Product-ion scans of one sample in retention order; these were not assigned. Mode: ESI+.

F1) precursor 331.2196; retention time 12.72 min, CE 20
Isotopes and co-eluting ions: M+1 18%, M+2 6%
331.219: 1.000
150.097: 0.750
57.032: 0.736
174.130: 0.708
182.133: 0.528
112.989: 0.514
168.919: 0.514
192.110: 0.500
169.913: 0.403
250.954: 0.403
42.013: 0.125
218.225: 0.125
228.081: 0.125
259.132: 0.125
321.036: 0.125

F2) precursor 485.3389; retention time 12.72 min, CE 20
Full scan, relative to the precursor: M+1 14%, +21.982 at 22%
45.033: 1.000
72.087: 0.427
426.814: 0.360
315.172: 0.346
298.121: 0.331
291.226: 0.323
147.080: 0.294
397.291: 0.287
162.099: 0.272
133.087: 0.257
343.194: 0.257
483.317: 0.228
187.145: 0.221
359.205: 0.206
157.105: 0.132
247.199: 0.096
70.076: 0.066
97.897: 0.066
113.928: 0.066
186.819: 0.066
207.024: 0.066
251.074: 0.066

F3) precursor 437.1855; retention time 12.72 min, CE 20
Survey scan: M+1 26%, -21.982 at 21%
437.189: 1.000
302.175: 0.946
225.995: 0.743
157.975: 0.554
151.037: 0.514
304.122: 0.500
390.966: 0.500
67.062: 0.446
146.058: 0.419
339.779: 0.257
372.118: 0.216
86.035: 0.122
88.889: 0.122
115.051: 0.122
117.997: 0.122
149.021: 0.122
170.032: 0.122
275.854: 0.122
350.815: 0.122

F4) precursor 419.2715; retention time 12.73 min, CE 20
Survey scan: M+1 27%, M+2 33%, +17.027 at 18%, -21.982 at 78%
419.270: 1.000
217.030: 0.245
166.069: 0.177
225.041: 0.153
69.068: 0.136
265.071: 0.116
294.133: 0.116
356.104: 0.112
245.180: 0.099
118.855: 0.031
194.900: 0.031
196.924: 0.031
216.164: 0.031
225.839: 0.031
296.256: 0.031
343.080: 0.031
361.774: 0.031
406.055: 0.031

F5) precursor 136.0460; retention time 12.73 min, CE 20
43.218: 1.000
58.578: 1.000
60.705: 1.000
64.457: 1.000
65.498: 1.000
91.574: 1.000
107.851: 1.000
125.865: 1.000
131.646: 1.000

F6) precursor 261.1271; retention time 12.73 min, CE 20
261.127: 1.000
153.953: 0.474
104.061: 0.284
88.806: 0.276
70.958: 0.233
244.226: 0.190
87.323: 0.078
88.516: 0.078
148.591: 0.078
178.024: 0.078
182.101: 0.078
242.609: 0.078

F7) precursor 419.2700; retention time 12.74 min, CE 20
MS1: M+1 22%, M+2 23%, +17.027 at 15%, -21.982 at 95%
419.270: 1.000
184.072: 0.169
246.224: 0.114
57.072: 0.104
121.101: 0.104
265.247: 0.104
281.168: 0.078
171.061: 0.062
229.203: 0.032
105.917: 0.029
154.168: 0.029
199.087: 0.029
211.224: 0.029
229.889: 0.029
230.041: 0.029
246.049: 0.029
348.880: 0.029
390.650: 0.029

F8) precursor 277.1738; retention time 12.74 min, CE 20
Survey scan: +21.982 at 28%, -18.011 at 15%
62.980: 1.000
77.038: 1.000
259.101: 0.961
201.041: 0.808
242.120: 0.769
67.054: 0.750
149.128: 0.711
175.965: 0.711
150.020: 0.615
277.174: 0.596
223.152: 0.539
52.939: 0.173
95.949: 0.173
261.155: 0.173

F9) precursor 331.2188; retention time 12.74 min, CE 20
331.219: 1.000
57.070: 0.681
95.081: 0.223
67.058: 0.214
187.147: 0.206
197.151: 0.206
213.870: 0.164
241.949: 0.151
273.163: 0.147
219.114: 0.139
139.012: 0.134
253.076: 0.109
239.233: 0.101
263.098: 0.055
215.101: 0.042
98.056: 0.038
129.041: 0.038
142.115: 0.038
218.072: 0.038
224.751: 0.038
240.162: 0.038
246.182: 0.038

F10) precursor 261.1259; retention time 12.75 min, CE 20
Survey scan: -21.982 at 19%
130.975: 1.000
168.100: 0.766
128.052: 0.617
194.983: 0.192

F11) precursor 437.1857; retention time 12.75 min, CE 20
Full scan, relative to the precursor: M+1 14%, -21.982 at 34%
199.011: 1.000
437.185: 0.772
243.058: 0.696
133.965: 0.557
142.989: 0.544
430.313: 0.506
208.994: 0.456
143.072: 0.443
257.016: 0.380
69.070: 0.367
367.931: 0.354
277.973: 0.279
184.071: 0.177
334.165: 0.177
41.007: 0.114
70.907: 0.114
109.010: 0.114
303.928: 0.114
322.242: 0.114
324.701: 0.114
367.856: 0.114
369.951: 0.114

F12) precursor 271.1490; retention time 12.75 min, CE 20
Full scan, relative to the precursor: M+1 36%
170.965: 1.000
242.247: 0.731
167.081: 0.654
254.264: 0.635
255.250: 0.635
130.971: 0.365
127.872: 0.173
203.991: 0.173
212.881: 0.173

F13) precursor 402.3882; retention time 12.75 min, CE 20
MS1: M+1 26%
402.387: 1.000
265.267: 0.335
62.981: 0.318
371.758: 0.318
262.993: 0.306
124.998: 0.282
57.068: 0.276
45.032: 0.271
219.846: 0.271
252.086: 0.235
55.933: 0.206
184.070: 0.206
264.267: 0.206
358.364: 0.200
344.130: 0.177
359.362: 0.171
354.371: 0.118
63.950: 0.053
130.942: 0.053
311.937: 0.053
335.737: 0.053
367.819: 0.053

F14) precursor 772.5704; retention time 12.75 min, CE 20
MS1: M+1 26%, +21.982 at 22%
184.071: 1.000
772.571: 0.172
147.114: 0.107
185.073: 0.103
474.224: 0.094
398.941: 0.092
86.101: 0.090
186.074: 0.086
664.978: 0.086
385.733: 0.077
557.485: 0.073
124.998: 0.067
662.331: 0.061
645.282: 0.056
618.509: 0.050
437.183: 0.048
569.165: 0.042
770.590: 0.040
496.231: 0.038
442.996: 0.023
184.096: 0.019
46.071: 0.017

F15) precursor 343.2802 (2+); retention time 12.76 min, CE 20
184.071: 1.000
264.267: 0.547
61.040: 0.317
56.049: 0.308
58.074: 0.285
45.032: 0.262
79.053: 0.262
98.981: 0.249
57.069: 0.235
43.053: 0.231
104.063: 0.154
162.021: 0.131
134.087: 0.118
107.084: 0.095
80.926: 0.041
84.562: 0.041
87.917: 0.041
102.271: 0.041
105.026: 0.041
140.082: 0.041
161.226: 0.041
167.760: 0.041

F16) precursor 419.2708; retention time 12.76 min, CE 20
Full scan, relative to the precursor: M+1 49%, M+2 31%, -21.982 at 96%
419.269: 1.000
217.033: 0.349
247.004: 0.308
98.981: 0.292
133.032: 0.292
244.063: 0.220
93.070: 0.205
45.032: 0.195
245.186: 0.185
219.062: 0.179
331.208: 0.154
280.018: 0.138
233.081: 0.113
199.021: 0.097
149.017: 0.046
158.206: 0.046
165.897: 0.046
255.200: 0.046
332.823: 0.046
403.036: 0.046

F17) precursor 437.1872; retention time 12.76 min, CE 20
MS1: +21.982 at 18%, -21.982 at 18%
437.184: 1.000
303.110: 0.857
415.323: 0.740
259.160: 0.714
55.053: 0.636
356.009: 0.597
357.133: 0.545
217.075: 0.520
212.008: 0.506
184.070: 0.428
275.220: 0.428
340.294: 0.299
50.944: 0.117
126.836: 0.117
138.067: 0.117
159.200: 0.117
348.669: 0.117
360.251: 0.117
405.900: 0.117

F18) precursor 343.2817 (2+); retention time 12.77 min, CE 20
184.071: 1.000
79.054: 0.682
91.051: 0.491
81.069: 0.482
136.119: 0.436
229.951: 0.400
45.038: 0.391
265.268: 0.391
137.130: 0.309
131.975: 0.291
51.531: 0.255
345.138: 0.255
183.170: 0.245
186.072: 0.100
52.873: 0.082
64.940: 0.082
68.889: 0.082
75.503: 0.082
96.474: 0.082
131.124: 0.082
133.655: 0.082
150.984: 0.082

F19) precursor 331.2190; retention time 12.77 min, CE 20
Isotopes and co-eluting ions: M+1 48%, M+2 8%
331.218: 1.000
43.054: 0.667
99.058: 0.292
313.271: 0.287
82.001: 0.281
98.983: 0.251
221.072: 0.187
209.942: 0.117
307.052: 0.058
129.994: 0.053
143.925: 0.053
179.894: 0.053
199.762: 0.053
215.910: 0.053
230.848: 0.053
291.777: 0.053

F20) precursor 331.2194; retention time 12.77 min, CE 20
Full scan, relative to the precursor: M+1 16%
331.218: 1.000
105.066: 0.860
121.098: 0.737
75.028: 0.719
135.117: 0.702
315.191: 0.597
115.021: 0.456
175.186: 0.158
183.879: 0.158
217.808: 0.158
233.079: 0.158
290.125: 0.158
319.084: 0.158

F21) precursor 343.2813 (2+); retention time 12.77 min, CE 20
43.054: 1.000
184.068: 0.934
45.032: 0.772
264.267: 0.559
56.049: 0.478
57.070: 0.471
147.112: 0.360
117.070: 0.309
67.054: 0.257
282.218: 0.221
264.342: 0.132
59.916: 0.066
60.733: 0.066
79.118: 0.066
90.609: 0.066
94.747: 0.066
100.653: 0.066
115.277: 0.066
141.082: 0.066
142.600: 0.066
147.684: 0.066
151.951: 0.066

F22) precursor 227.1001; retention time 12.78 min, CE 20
141.043: 1.000
42.037: 0.583
46.064: 0.486
45.009: 0.347
154.070: 0.278
45.152: 0.194
45.508: 0.125
81.876: 0.125
94.466: 0.125
98.345: 0.125
114.795: 0.125
117.053: 0.125
123.328: 0.125
165.359: 0.125
201.123: 0.125
203.533: 0.125
218.049: 0.125

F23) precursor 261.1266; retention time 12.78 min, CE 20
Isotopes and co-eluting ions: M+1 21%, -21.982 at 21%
261.128: 1.000
55.935: 0.408
52.899: 0.072
67.098: 0.072
78.959: 0.072
120.134: 0.072
122.057: 0.072
127.957: 0.072

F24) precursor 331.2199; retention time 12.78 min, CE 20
67.053: 1.000
229.017: 0.633
55.054: 0.533
331.218: 0.500
313.266: 0.433
234.106: 0.400
287.174: 0.378
240.265: 0.311
136.059: 0.244
283.021: 0.133
59.002: 0.100
119.937: 0.100
248.952: 0.100
308.748: 0.100
309.278: 0.100

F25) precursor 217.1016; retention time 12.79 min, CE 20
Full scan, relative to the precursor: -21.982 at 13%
176.982: 1.000
59.351: 0.177
70.770: 0.177
75.369: 0.177
80.409: 0.177
88.528: 0.177
90.409: 0.177
91.473: 0.177
93.810: 0.177
94.600: 0.177
95.514: 0.177
117.666: 0.177
141.321: 0.177
159.403: 0.177

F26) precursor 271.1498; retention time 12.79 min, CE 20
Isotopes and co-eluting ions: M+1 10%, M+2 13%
57.069: 1.000
41.036: 0.774
54.042: 0.564
163.073: 0.548
100.893: 0.161
89.035: 0.145
145.164: 0.145
162.846: 0.145
171.894: 0.145
222.101: 0.145
230.747: 0.145

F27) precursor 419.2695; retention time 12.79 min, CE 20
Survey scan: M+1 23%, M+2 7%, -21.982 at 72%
419.273: 1.000
381.286: 0.318
41.044: 0.283
184.070: 0.206
334.164: 0.202
197.094: 0.163
245.186: 0.155
43.053: 0.146
326.022: 0.146
202.049: 0.116
358.242: 0.116
170.993: 0.090
302.791: 0.056
182.156: 0.039
223.847: 0.039
232.764: 0.039
380.368: 0.039
407.888: 0.039
414.373: 0.039

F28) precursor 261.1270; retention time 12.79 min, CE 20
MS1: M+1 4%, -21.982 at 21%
261.129: 1.000
215.181: 0.683
130.980: 0.450
132.843: 0.150
135.022: 0.150
183.874: 0.150
184.933: 0.150
197.122: 0.150
239.831: 0.150

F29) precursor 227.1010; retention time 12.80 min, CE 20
43.017: 1.000
121.062: 0.981
46.065: 0.660
53.068: 0.170
60.754: 0.170
77.967: 0.170
89.810: 0.170
105.491: 0.170
127.805: 0.170
136.770: 0.170
137.285: 0.170
183.078: 0.170
185.057: 0.170
188.822: 0.170
195.449: 0.170

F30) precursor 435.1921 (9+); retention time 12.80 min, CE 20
55.053: 1.000
312.159: 0.945
238.045: 0.753
270.999: 0.740
259.166: 0.726
106.063: 0.685
247.093: 0.671
338.273: 0.671
159.028: 0.644
67.054: 0.616
351.038: 0.603
184.068: 0.575
378.210: 0.562
339.289: 0.466
608.562: 0.452
145.015: 0.438
437.279: 0.438
361.208: 0.425
435.198: 0.425
275.238: 0.411
394.180: 0.411
145.094: 0.397

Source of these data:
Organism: Homo sapiens
Mass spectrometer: Bruker TIMS tof MS
Run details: extract: untreated raw urine; material: urine; factor: Metabolite peak Area; chromatography: Reversed phase; Bruker Intensity Solo 1.8 C18-2 (2.1 × 100 mm 1.8 μm 90 Å); sample source: Urine
Title: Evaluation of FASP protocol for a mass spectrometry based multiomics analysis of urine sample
